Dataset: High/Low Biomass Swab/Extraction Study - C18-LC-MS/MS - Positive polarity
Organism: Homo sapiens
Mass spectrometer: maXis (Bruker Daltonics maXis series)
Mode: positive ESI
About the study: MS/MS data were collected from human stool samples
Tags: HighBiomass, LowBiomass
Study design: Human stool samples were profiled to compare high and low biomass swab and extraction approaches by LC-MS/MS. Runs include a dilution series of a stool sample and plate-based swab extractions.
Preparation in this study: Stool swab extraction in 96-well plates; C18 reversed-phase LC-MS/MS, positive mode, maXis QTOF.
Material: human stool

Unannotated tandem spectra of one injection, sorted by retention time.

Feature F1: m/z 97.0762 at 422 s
97.0763;100%

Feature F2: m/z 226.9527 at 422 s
83.0882;7%
90.9777;100%
96.9739;5%
99.0465;10%
116.1226;11%
121.1004;8%
124.9284;7%
127.1143;10%
149.0550;5%
149.0914;7%
158.8674;5%
158.9645;87%
158.9952;4%
159.9644;8%
160.0423;6%
168.9253;8%
179.9740;7%
184.9828;10%
187.1143;5%
200.0699;9%
201.1061;7%
209.1150;10%
209.1591;10%
210.1604;9%
211.0925;6%
213.0990;7%
225.0931;6%
226.9548;6%

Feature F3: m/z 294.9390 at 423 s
87.0475;18%
90.9785;49%
93.0707;12%
150.0300;15%
151.1083;16%
151.1425;16%
158.9642;36%
159.9669;15%
167.0416;13%
170.0694;10%
172.0952;10%
173.0772;12%
177.1684;20%
181.0559;11%
209.1040;12%
226.0666;14%
226.9507;100%
227.9478;10%
229.0838;9%
249.1491;10%
250.1481;12%
250.8970;15%
252.8755;7%
254.1258;16%
279.1429;10%
279.1894;14%
293.1732;10%
293.2100;11%

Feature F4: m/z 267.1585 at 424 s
80.9473;4%
101.0590;6%
102.0648;2%
152.9665;4%
162.9961;4%
169.1269;5%
172.0992;27%
172.2073;1%
186.1137;27%
186.9756;5%
187.1112;4%
200.1233;4%
208.1046;4%
210.0999;5%
211.0982;4%
226.2609;5%
231.1437;4%
239.2940;2%
241.1707;3%
249.1507;4%
250.1511;4%
251.0733;2%
251.2403;3%
267.1580;100%

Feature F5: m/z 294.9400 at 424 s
90.9764;29%
97.1011;15%
101.0550;5%
104.0489;16%
109.0998;8%
157.0482;17%
158.9660;52%
159.9668;15%
163.0722;5%
169.0364;19%
172.0847;10%
172.1056;13%
183.0759;9%
187.1197;14%
201.1427;11%
202.0093;12%
211.1444;18%
226.9533;100%
227.9567;15%
232.9730;11%
237.1796;14%
254.1081;16%
255.0616;12%
277.2427;14%
293.1153;12%
293.1460;9%
293.2617;10%

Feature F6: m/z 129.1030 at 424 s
87.0396;9%
90.0177;6%
111.0585;15%
115.9170;1%
129.1027;100%

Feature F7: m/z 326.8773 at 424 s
75.0433;23%
87.0600;17%
90.9788;26%
108.9856;20%
114.0940;23%
137.1374;24%
138.0983;27%
158.9674;38%
177.1261;7%
208.1993;29%
222.9713;14%
229.2764;32%
239.1556;15%
244.1314;19%
258.0423;30%
258.1701;25%
258.1988;14%
261.1093;64%
266.1079;26%
266.1436;13%
266.1760;25%
269.1914;28%
283.0428;19%
293.1800;15%
308.3026;18%
310.2557;22%
312.6768;4%
323.8741;19%
325.1980;51%
325.2423;16%
325.3250;100%

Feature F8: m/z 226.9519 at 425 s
88.0457;9%
90.9771;100%
99.0778;6%
119.9802;3%
123.0783;8%
139.9828;7%
141.9989;9%
145.9518;5%
149.1395;11%
150.9197;7%
151.1078;4%
158.0828;15%
158.9658;51%
159.1727;9%
159.9607;8%
161.0167;11%
163.9667;6%
168.0653;7%
170.0948;5%
181.0981;8%
181.9794;6%
185.1039;7%
186.1359;10%
186.9914;5%
188.0695;7%
191.1384;7%
199.0918;9%
209.1580;7%
211.1004;6%
225.1252;12%

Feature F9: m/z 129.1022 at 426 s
128.0810;9%
128.1170;11%
129.0557;11%
129.1021;100%

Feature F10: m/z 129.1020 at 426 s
113.0680;4%
122.9624;5%
129.1026;100%

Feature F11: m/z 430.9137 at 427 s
90.9762;19%
134.0900;20%
158.9665;35%
158.9870;16%
160.9434;13%
162.0526;19%
177.1016;17%
190.8992;26%
197.0797;21%
216.9464;14%
226.9524;100%
227.9588;14%
229.0709;16%
238.9641;14%
252.8586;15%
261.1035;15%
265.1574;14%
287.0091;15%
292.9168;18%
294.9483;17%
295.9565;12%
297.0760;17%
331.1914;12%
336.3747;21%
338.8954;13%
342.1681;15%
345.1646;17%
360.9924;15%
362.9291;36%
365.1328;28%
383.1564;12%
383.2809;17%
391.1996;17%
428.2960;20%
429.2331;14%
429.3178;35%

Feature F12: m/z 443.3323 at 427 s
148.9792;24%
158.9645;33%
170.9670;23%
179.0756;20%
190.0129;20%
193.9965;25%
199.0551;16%
206.0097;20%
206.9467;18%
208.8904;17%
208.9364;20%
226.9492;28%
242.9205;18%
249.1481;29%
262.0811;20%
268.1573;18%
269.1317;23%
270.1012;20%
276.2494;19%
287.0900;26%
297.1342;21%
307.1003;20%
310.9132;15%
318.3223;20%
318.7126;25%
331.3036;16%
333.1149;15%
374.2308;17%
375.0813;30%
375.2160;16%
386.9250;27%
389.1634;40%
389.2711;18%
389.3143;15%
424.3346;19%
443.3361;100%

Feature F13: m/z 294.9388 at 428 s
74.9844;12%
90.9760;49%
91.0065;15%
92.0355;5%
114.0913;20%
139.1487;16%
156.9877;14%
158.9645;76%
158.9919;20%
160.1019;14%
161.0154;16%
171.0006;14%
183.0965;11%
184.0744;11%
187.1134;18%
195.2167;13%
198.0968;12%
200.1279;13%
207.1840;10%
209.1087;8%
226.9507;100%
227.0619;16%
227.1668;11%
227.9526;15%
234.1508;16%
244.9541;14%
249.1465;13%
251.1257;6%
254.0992;14%
263.0699;10%
289.7740;11%
293.0901;16%
293.1411;10%
293.1829;18%
293.2218;25%
293.2672;11%

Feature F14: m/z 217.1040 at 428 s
80.9529;17%
82.9447;18%
90.9792;42%
91.1108;3%
148.9329;4%
149.1077;18%
149.9903;22%
158.9618;19%
159.8077;20%
161.0971;21%
163.1019;17%
175.0883;15%
217.1037;100%

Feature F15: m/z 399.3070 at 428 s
90.9742;11%
156.1369;11%
167.0407;9%
168.1011;8%
170.9928;8%
192.0269;10%
204.0764;8%
216.9228;7%
226.0744;9%
230.9914;12%
254.0956;9%
261.1079;9%
265.1669;8%
285.1828;9%
287.0594;11%
288.2362;7%
291.2753;7%
298.0222;9%
298.1561;12%
313.1570;8%
327.2086;9%
330.9921;7%
340.1773;9%
340.2030;7%
342.1530;7%
351.3417;11%
352.6920;9%
353.2374;7%
355.1898;10%
356.1880;7%
359.9388;12%
378.3068;8%
396.2527;9%
397.2909;10%
397.3260;9%
399.3092;100%

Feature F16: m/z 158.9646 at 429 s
90.9768;100%
91.0237;11%
91.9785;13%
99.0818;13%
141.0906;15%
158.9649;22%

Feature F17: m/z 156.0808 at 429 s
90.9782;12%
97.0636;17%
111.0917;17%
111.1357;8%
113.1020;16%
130.0710;17%
156.0809;100%

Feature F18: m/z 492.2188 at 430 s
90.9782;16%
158.9640;18%
162.9956;20%
172.0978;49%
173.0976;20%
184.8903;25%
194.0909;20%
211.0196;17%
219.0919;17%
221.0067;15%
226.9512;24%
233.0816;19%
249.1420;17%
251.1262;28%
254.1309;22%
254.1567;27%
255.1053;16%
259.0934;18%
261.1096;100%
262.1145;30%
267.1590;21%
318.0318;16%
323.2401;31%
326.8784;17%
328.1125;18%
341.0146;18%
352.9093;17%
356.9395;17%
365.1283;17%
368.8850;18%
373.2049;23%
378.8414;18%
402.2043;16%
462.1190;19%
472.3470;17%
490.2469;27%

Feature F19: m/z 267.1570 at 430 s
86.0629;4%
87.0464;4%
98.9830;4%
101.0594;7%
125.1306;5%
132.9830;4%
134.8835;3%
139.8890;3%
167.0620;2%
172.0973;15%
173.1006;4%
181.1011;2%
186.1134;22%
187.1137;3%
199.9543;2%
208.1044;3%
223.1254;4%
232.1087;4%
244.8773;4%
246.9975;2%
249.1476;7%
250.1603;2%
251.0069;4%
251.1991;3%
254.0304;3%
263.9908;4%
265.1582;3%
267.1583;100%

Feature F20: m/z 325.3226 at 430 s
85.1046;13%
90.9787;15%
125.1371;18%
155.1874;12%
158.9635;45%
159.0903;3%
169.0776;12%
169.1965;16%
172.1002;14%
175.1443;7%
184.0832;11%
186.1119;15%
187.9963;9%
190.0628;14%
191.0646;13%
192.1351;9%
199.1006;13%
227.2216;7%
256.1605;10%
282.3071;10%
284.8147;15%
286.0542;6%
291.1237;18%
306.0464;5%
318.2842;5%
323.1885;11%
325.3226;100%

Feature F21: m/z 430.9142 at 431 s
76.0126;14%
90.9771;40%
91.0125;6%
133.0828;21%
134.1525;20%
148.0976;28%
158.9679;29%
161.0170;17%
162.9985;16%
175.0075;16%
193.1838;5%
196.0600;17%
222.0546;23%
224.8662;9%
226.9540;100%
227.9925;23%
232.8969;17%
233.0699;18%
236.9345;23%
269.2596;21%
283.1429;19%
295.9368;4%
302.0457;13%
309.1183;17%
312.8311;22%
320.2380;11%
322.3513;21%
360.3213;19%
365.1357;29%
366.1339;13%
369.8104;8%
389.3389;7%
391.1142;10%
415.3208;12%
429.2194;21%
429.3175;51%

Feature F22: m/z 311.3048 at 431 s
109.1038;19%
110.0716;23%
113.0958;32%
151.0837;24%
158.9649;22%
174.9943;9%
177.1523;10%
184.0778;37%
187.1250;8%
190.1368;28%
195.1285;18%
202.9767;3%
203.1127;29%
203.1353;12%
211.1673;20%
216.1366;23%
224.1214;5%
226.9490;20%
238.0989;22%
242.8468;16%
243.9355;22%
244.8462;22%
249.1394;5%
253.0807;24%
254.1414;31%
255.1217;17%
260.8474;3%
273.1263;21%
295.1609;17%
309.1215;23%
309.2039;25%
309.2896;11%
311.3087;100%

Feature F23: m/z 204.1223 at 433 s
87.0446;100%
101.0589;36%
110.0820;33%
116.8929;15%
116.9187;20%
130.0918;33%
131.0891;25%
134.9990;5%
144.1060;53%
147.0518;27%
158.0838;23%
163.1000;23%
187.0896;35%
188.1080;17%

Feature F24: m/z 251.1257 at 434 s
166.0895;96%
177.1259;83%
184.8826;96%
184.9799;90%
195.0869;85%
207.1619;100%
211.1153;63%
232.1299;50%
233.0790;31%

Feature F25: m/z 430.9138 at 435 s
90.9765;16%
111.0793;17%
131.0298;24%
133.0838;17%
135.1098;13%
158.9628;13%
191.1772;17%
216.9265;17%
218.0964;24%
222.0990;15%
226.9528;100%
227.9582;28%
233.0789;17%
242.1408;10%
246.2200;11%
247.1411;19%
270.0529;23%
282.1333;11%
294.9352;16%
295.0310;14%
301.2031;10%
302.0490;15%
308.9748;10%
327.2313;12%
362.9266;34%
364.1278;13%
365.1430;16%
371.2300;11%
383.2995;10%
395.2850;15%
415.2801;19%
416.2612;11%
429.1203;11%
429.2192;19%
429.2603;11%
429.3157;73%

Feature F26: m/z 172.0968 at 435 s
87.0473;92%
137.1023;100%
157.0754;100%
159.1128;62%

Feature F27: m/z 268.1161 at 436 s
87.0395;5%
101.0289;9%
101.0596;12%
117.0885;4%
132.9875;15%
138.1145;7%
163.0745;8%
172.0966;60%
172.1246;10%
173.1012;6%
174.1038;5%
175.1310;6%
186.1115;48%
187.1179;5%
194.0792;4%
200.8746;4%
208.1073;5%
209.0979;4%
211.1238;4%
223.1461;7%
226.9548;6%
227.2605;5%
241.0777;5%
249.1403;10%
249.2271;6%
250.1539;6%
251.1675;4%
257.7418;8%
265.1160;6%
266.2924;6%
268.1158;100%

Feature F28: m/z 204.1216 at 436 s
88.8799;20%
103.8622;100%
130.0870;46%
144.1059;71%
145.9568;44%
155.0487;6%
161.0825;51%
162.0934;77%
164.0973;54%
188.1161;67%

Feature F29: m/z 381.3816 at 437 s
99.1156;67%
149.1373;78%
155.0561;72%
158.9673;69%
161.0169;52%
162.9951;76%
171.1364;60%
174.0172;94%
177.0544;72%
185.1637;64%
203.1409;75%
210.0995;75%
216.9235;72%
236.1516;94%
261.1074;72%
265.1645;58%
266.1983;57%
267.1593;88%
268.1286;69%
294.1744;85%
308.3042;100%
313.0174;58%
313.1862;63%
320.2983;69%
323.1548;73%
323.3371;55%
325.1092;54%
325.1665;54%
337.0431;72%
337.3279;55%
352.2826;82%
364.3098;60%
366.2516;94%
367.4473;82%
379.1902;100%
379.3676;67%

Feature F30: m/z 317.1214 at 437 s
80.9454;18%
105.0326;28%
112.0516;23%
149.0587;23%
150.0589;27%
190.1312;23%
211.1498;15%
216.9088;12%
218.0817;16%
219.8911;12%
233.0090;16%
247.0942;16%
249.1471;21%
250.1067;18%
255.1152;7%
265.8254;2%
270.0104;19%
281.1723;26%
292.1388;7%
294.9968;20%
299.1741;24%
299.2567;21%
311.2085;8%
315.1824;23%
317.1187;100%

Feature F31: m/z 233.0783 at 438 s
85.0769;29%
87.0464;23%
87.9749;17%
98.9176;15%
105.0019;29%
112.0746;20%
124.0903;26%
172.0988;36%
173.1006;20%
174.1114;20%
176.1188;25%
177.1070;13%
190.0953;18%
191.1274;15%
192.9044;4%
193.9552;17%
196.1460;5%
204.9924;8%
205.1490;24%
217.1487;14%
231.1339;19%
231.1853;18%
233.0777;100%

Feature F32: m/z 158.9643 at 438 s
90.9767;100%
91.0996;6%
113.0681;9%

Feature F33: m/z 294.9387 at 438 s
90.9770;97%
94.0127;11%
158.9637;100%
159.9664;21%
161.1605;7%
169.0876;14%
172.0929;16%
173.1735;7%
184.9903;15%
200.1311;14%
209.0631;12%
210.0359;11%
221.2520;12%
226.9530;47%
226.9935;28%
227.0288;28%
227.8510;14%
228.9507;20%
230.0591;11%
231.1823;13%
239.1364;7%
247.2345;17%
248.0668;14%
249.1558;15%
252.1732;14%
254.1092;14%
265.2544;22%
266.2546;16%
271.0630;18%
293.1349;12%
293.1835;20%
293.2069;13%
293.2642;24%

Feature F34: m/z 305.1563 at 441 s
101.0608;12%
151.0053;7%
213.0202;7%
215.0942;10%
215.1234;14%
217.0816;8%
218.9280;5%
231.1342;8%
232.2206;6%
235.1443;7%
237.1149;13%
249.1077;8%
249.1297;8%
253.1532;8%
253.2196;1%
256.1386;9%
256.7372;3%
257.0718;8%
258.8152;7%
259.0424;7%
267.1072;6%
303.1199;9%
303.1452;8%
303.1937;5%
305.1592;100%

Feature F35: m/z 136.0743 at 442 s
111.8832;100%

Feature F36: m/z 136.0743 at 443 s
95.0586;11%
96.0810;66%
122.0779;49%
136.0769;100%

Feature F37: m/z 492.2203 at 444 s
101.0668;27%
133.0861;24%
155.0907;28%
158.9673;28%
162.0225;32%
172.0987;59%
184.8905;23%
218.9256;24%
226.9489;32%
230.9831;25%
247.1098;23%
251.1229;30%
254.0994;83%
256.1037;24%
256.9635;27%
261.1101;100%
262.1084;58%
263.1094;23%
265.1191;24%
267.1539;29%
310.1291;24%
322.1512;24%
324.1500;30%
326.8788;29%
327.8717;29%
335.2059;25%
337.1069;51%
353.7992;24%
356.9813;27%
366.1363;28%
366.2325;42%
420.4333;24%
423.2713;26%
436.4036;23%
460.3092;39%
489.3322;24%

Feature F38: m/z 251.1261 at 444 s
124.0851;26%
148.9382;23%
149.0620;36%
152.1068;26%
164.1451;28%
165.1452;29%
167.0978;34%
167.1261;26%
184.8862;31%
184.9824;26%
191.1397;39%
192.1570;40%
193.1947;36%
210.0332;27%
210.0764;30%
220.1388;27%
233.1152;16%
233.1911;26%
251.1277;100%

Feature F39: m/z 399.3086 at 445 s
154.0675;5%
156.1400;6%
158.9800;6%
161.1028;10%
162.9909;4%
187.0353;7%
190.9045;11%
196.8654;4%
197.0217;7%
204.1369;9%
206.8902;9%
207.2106;5%
226.9523;9%
233.0790;7%
249.1300;8%
254.0939;7%
261.1198;6%
262.1044;5%
271.0177;7%
272.9818;8%
283.2399;4%
333.9988;6%
337.1017;6%
338.3404;11%
344.9772;2%
355.9794;3%
385.2034;3%
397.2365;10%
397.2747;8%
397.3034;5%
397.3434;3%
399.3098;100%

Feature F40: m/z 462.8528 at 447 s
90.9753;39%
129.0960;26%
158.9629;37%
185.1316;25%
189.0312;28%
189.0601;26%
195.1205;23%
200.9652;28%
213.0875;20%
225.1499;24%
226.9539;100%
233.0768;29%
254.0992;47%
272.1522;24%
298.0273;26%
321.0538;23%
321.1358;21%
327.0450;29%
329.0039;21%
329.0508;21%
329.7544;23%
342.8650;22%
361.1564;24%
372.3195;26%
393.1976;22%
396.3855;20%
397.8118;22%
401.2493;22%
403.1952;24%
417.2199;25%
420.1286;30%
448.4314;28%
460.2122;27%
460.2823;26%
461.2321;28%
461.3225;27%
